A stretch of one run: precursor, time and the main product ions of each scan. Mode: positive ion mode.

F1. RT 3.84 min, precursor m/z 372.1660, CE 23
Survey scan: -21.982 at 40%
94.984,"86"
104.115,"81"
212.204,"90"
338.104,"89"
372.166,"999"

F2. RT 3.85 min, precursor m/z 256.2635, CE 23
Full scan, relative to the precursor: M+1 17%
256.263,"999"

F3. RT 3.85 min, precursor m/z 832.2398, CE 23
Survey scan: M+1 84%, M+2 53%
112.960,"77"
120.923,"75"
141.931,"77"
202.089,"132"
220.007,"84"
221.084,"187"
228.967,"132"
234.981,"80"
239.095,"144"
281.052,"156"
295.017,"89"
295.104,"98"
299.061,"381"
341.017,"100"
344.681,"89"
355.070,"999"
359.029,"119"
374.868,"101"
415.036,"249"
429.090,"209"

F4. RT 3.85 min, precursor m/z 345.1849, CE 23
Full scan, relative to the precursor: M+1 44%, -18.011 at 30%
84.914,"519"
88.088,"526"
92.975,"462"
107.019,"486"
128.941,"535"
137.090,"454"
202.089,"999"
211.007,"491"

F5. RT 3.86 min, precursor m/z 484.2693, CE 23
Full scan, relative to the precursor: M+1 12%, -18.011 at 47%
103.879,"201"
135.096,"236"
150.084,"202"
202.089,"396"
276.214,"217"
301.755,"217"
484.275,"999"

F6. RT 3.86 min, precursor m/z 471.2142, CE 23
81.070,"140"
82.112,"155"
119.837,"147"
449.981,"133"
471.212,"999"

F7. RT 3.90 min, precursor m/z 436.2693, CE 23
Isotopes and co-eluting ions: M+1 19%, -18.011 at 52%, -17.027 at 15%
89.869,"155"
128.990,"162"
138.106,"168"
202.078,"999"
202.088,"170"
228.971,"359"

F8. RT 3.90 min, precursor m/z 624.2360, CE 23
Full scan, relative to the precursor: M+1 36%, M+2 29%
111.884,"173"
199.147,"163"
202.078,"999"
280.329,"144"
475.653,"179"

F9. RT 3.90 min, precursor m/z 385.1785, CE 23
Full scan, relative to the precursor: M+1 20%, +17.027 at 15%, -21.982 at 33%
54.062,"40"
111.096,"32"
202.078,"218"
385.178,"999"

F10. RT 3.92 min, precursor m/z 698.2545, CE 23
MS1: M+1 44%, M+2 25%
117.890,"180"
202.078,"999"
203.082,"194"
215.118,"168"
228.967,"200"
326.717,"169"
422.751,"175"
626.618,"168"

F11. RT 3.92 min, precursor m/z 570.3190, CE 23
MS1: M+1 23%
82.039,"58"
103.027,"54"
126.096,"63"
153.991,"67"
184.073,"999"
202.078,"227"
203.082,"77"
425.225,"64"
480.676,"64"
506.526,"67"
570.317,"166"

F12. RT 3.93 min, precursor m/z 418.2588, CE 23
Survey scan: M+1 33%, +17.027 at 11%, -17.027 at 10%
100.863,"532"
107.845,"501"
117.863,"578"
202.089,"999"
205.779,"531"
242.930,"603"
281.247,"565"
292.993,"707"
307.058,"675"
357.739,"550"

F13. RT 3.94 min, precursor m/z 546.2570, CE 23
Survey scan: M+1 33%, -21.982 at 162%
60.968,"16"
72.102,"13"
167.980,"45"
184.073,"71"
185.077,"32"
206.155,"13"
485.202,"23"
546.256,"999"

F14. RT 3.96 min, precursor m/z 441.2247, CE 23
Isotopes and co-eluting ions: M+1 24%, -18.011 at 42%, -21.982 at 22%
70.953,"24"
88.049,"24"
94.869,"27"
127.922,"28"
150.925,"28"
199.985,"24"
228.966,"27"
239.931,"24"
280.691,"30"
309.854,"25"
314.065,"27"
317.104,"26"
441.224,"999"

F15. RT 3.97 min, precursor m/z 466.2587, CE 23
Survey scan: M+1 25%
51.314,"871"
153.238,"794"
190.593,"960"
218.176,"840"
228.971,"999"
348.501,"808"
399.393,"853"

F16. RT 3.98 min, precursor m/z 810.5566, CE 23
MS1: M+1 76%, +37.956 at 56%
89.060,"839"
133.086,"999"
177.112,"507"
202.089,"610"
251.988,"253"
291.232,"554"
299.346,"282"
391.073,"264"
524.892,"277"
624.674,"361"
640.030,"354"
650.626,"345"
810.549,"455"

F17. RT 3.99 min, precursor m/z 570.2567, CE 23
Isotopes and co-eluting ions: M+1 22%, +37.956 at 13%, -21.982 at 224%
98.099,"30"
99.969,"26"
157.008,"30"
184.073,"493"
220.179,"24"
374.981,"25"
509.202,"47"
535.921,"24"
561.502,"24"
570.256,"999"

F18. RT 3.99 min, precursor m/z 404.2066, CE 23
58.040,"789"
58.918,"690"
88.978,"818"
114.076,"999"
228.279,"830"

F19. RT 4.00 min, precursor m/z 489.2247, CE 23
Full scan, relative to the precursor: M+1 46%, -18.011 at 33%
54.984,"32"
254.822,"37"
310.819,"34"
324.053,"38"
326.407,"31"
452.823,"43"
458.078,"36"
489.225,"999"

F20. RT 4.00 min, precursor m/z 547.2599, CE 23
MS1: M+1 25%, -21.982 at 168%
68.030,"38"
127.853,"35"
133.087,"36"
185.076,"42"
315.705,"35"
352.103,"35"
400.462,"42"
505.232,"55"
510.597,"39"
547.260,"999"

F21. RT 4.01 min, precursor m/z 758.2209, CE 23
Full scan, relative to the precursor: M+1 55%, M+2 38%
80.948,"58"
120.058,"58"
145.932,"53"
149.045,"156"
167.056,"111"
202.089,"85"
221.085,"159"
225.043,"150"
239.096,"151"
281.051,"340"
295.103,"132"
299.062,"999"
299.082,"79"
341.019,"104"
355.070,"356"
359.029,"424"
369.122,"58"
415.037,"418"
429.088,"612"
430.091,"56"
494.454,"65"
503.108,"559"
581.550,"61"

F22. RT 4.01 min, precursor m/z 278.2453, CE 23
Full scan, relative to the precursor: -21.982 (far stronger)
61.931,"314"
88.018,"356"
89.030,"312"
202.089,"761"
278.246,"999"

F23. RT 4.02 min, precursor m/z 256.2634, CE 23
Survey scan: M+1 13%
256.263,"999"

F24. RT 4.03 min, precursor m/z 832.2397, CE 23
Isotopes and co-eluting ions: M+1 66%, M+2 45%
202.089,"195"
221.085,"205"
239.095,"129"
243.834,"92"
281.051,"125"
299.062,"389"
342.826,"100"
350.230,"93"
355.069,"999"
415.036,"146"

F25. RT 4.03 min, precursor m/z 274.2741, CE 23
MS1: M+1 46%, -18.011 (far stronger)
113.145,"39"
198.165,"40"
202.089,"79"
274.274,"999"

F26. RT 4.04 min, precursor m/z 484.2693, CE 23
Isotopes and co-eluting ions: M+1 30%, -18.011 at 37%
89.060,"148"
174.145,"144"
343.127,"143"
396.052,"138"
456.331,"148"
484.275,"999"

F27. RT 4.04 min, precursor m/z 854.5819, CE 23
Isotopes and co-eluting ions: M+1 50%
99.971,"492"
133.086,"999"
175.096,"490"
220.902,"511"
276.967,"406"
286.349,"501"
485.480,"438"
514.737,"545"
772.631,"517"
854.579,"612"

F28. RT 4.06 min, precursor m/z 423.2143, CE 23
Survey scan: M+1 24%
51.929,"38"
72.979,"37"
88.978,"43"
157.850,"35"
228.966,"48"
288.934,"36"
423.214,"999"

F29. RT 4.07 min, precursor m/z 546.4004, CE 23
75.892,"103"
89.030,"102"
103.132,"106"
133.086,"222"
152.186,"110"
167.980,"285"
177.112,"122"
178.149,"96"
184.073,"999"
185.077,"164"
186.078,"238"
246.076,"96"
472.208,"105"
485.204,"446"
503.214,"150"
524.712,"93"
529.379,"156"

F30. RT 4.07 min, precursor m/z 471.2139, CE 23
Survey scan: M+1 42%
72.048,"93"
77.076,"101"
172.198,"112"
237.167,"102"
246.898,"125"
280.184,"119"
376.960,"119"
471.210,"999"

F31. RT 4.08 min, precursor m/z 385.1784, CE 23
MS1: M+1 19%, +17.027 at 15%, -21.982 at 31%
67.054,"25"
79.054,"23"
81.070,"25"
91.054,"21"
93.070,"27"
95.085,"16"
107.017,"15"
107.085,"18"
119.086,"30"
128.992,"15"
131.085,"16"
133.101,"28"
177.192,"15"
228.966,"28"
300.172,"16"
336.992,"16"
338.904,"21"
385.178,"999"

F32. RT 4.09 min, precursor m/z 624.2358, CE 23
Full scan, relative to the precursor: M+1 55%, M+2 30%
68.634,"999"
69.533,"948"
108.253,"920"
135.058,"894"
251.499,"950"

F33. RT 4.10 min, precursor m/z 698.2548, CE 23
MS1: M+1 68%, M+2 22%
84.987,"567"
202.089,"999"
221.084,"559"
228.965,"727"
295.104,"613"
301.007,"573"
488.469,"585"
628.326,"633"

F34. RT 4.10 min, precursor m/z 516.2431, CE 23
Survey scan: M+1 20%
82.081,"53"
159.840,"47"
237.012,"43"
362.780,"48"
457.233,"69"
494.975,"43"
516.243,"999"

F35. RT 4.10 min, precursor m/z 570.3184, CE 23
61.941,"49"
75.073,"62"
86.026,"48"
89.060,"82"
116.951,"53"
158.868,"48"
167.980,"81"
184.073,"999"
190.090,"66"
207.032,"57"
252.205,"58"
330.690,"51"
370.980,"50"
371.228,"76"
473.317,"58"
509.204,"104"
570.317,"130"

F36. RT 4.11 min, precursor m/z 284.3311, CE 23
54.067,"44"
63.001,"38"
76.929,"38"
112.875,"34"
150.125,"40"
163.916,"44"
187.136,"40"
228.961,"76"
228.973,"72"
276.965,"41"
284.330,"999"

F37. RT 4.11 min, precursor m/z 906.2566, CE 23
112.047,"362"
146.089,"353"
202.089,"584"
355.070,"999"
404.122,"380"
429.090,"872"

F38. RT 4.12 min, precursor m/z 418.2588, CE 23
166.790,"835"
167.901,"831"
173.853,"883"
187.109,"999"
190.984,"790"
201.862,"750"
222.019,"825"
361.196,"753"

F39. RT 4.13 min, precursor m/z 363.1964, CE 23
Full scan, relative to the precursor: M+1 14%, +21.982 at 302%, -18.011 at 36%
97.058,"633"
103.090,"713"
307.108,"999"
317.293,"703"

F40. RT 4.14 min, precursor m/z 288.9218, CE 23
53.896,"134"
75.881,"133"
76.048,"139"
76.087,"149"
88.069,"126"
120.882,"133"
167.912,"129"
202.078,"999"
203.082,"199"
220.935,"209"
256.263,"148"

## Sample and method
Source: Homo sapiens
Instrument: Thermo Orbitrap Exploris 240
Study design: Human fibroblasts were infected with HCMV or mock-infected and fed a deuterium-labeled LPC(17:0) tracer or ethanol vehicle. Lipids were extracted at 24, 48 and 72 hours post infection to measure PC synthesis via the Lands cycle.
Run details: time: 24 hours post infection; strain: HFF-hTERT fibroblasts; treatment: mock infection; material: cultured fibroblast cells; sample source: Primary human fibroblast cells (HFF)
Data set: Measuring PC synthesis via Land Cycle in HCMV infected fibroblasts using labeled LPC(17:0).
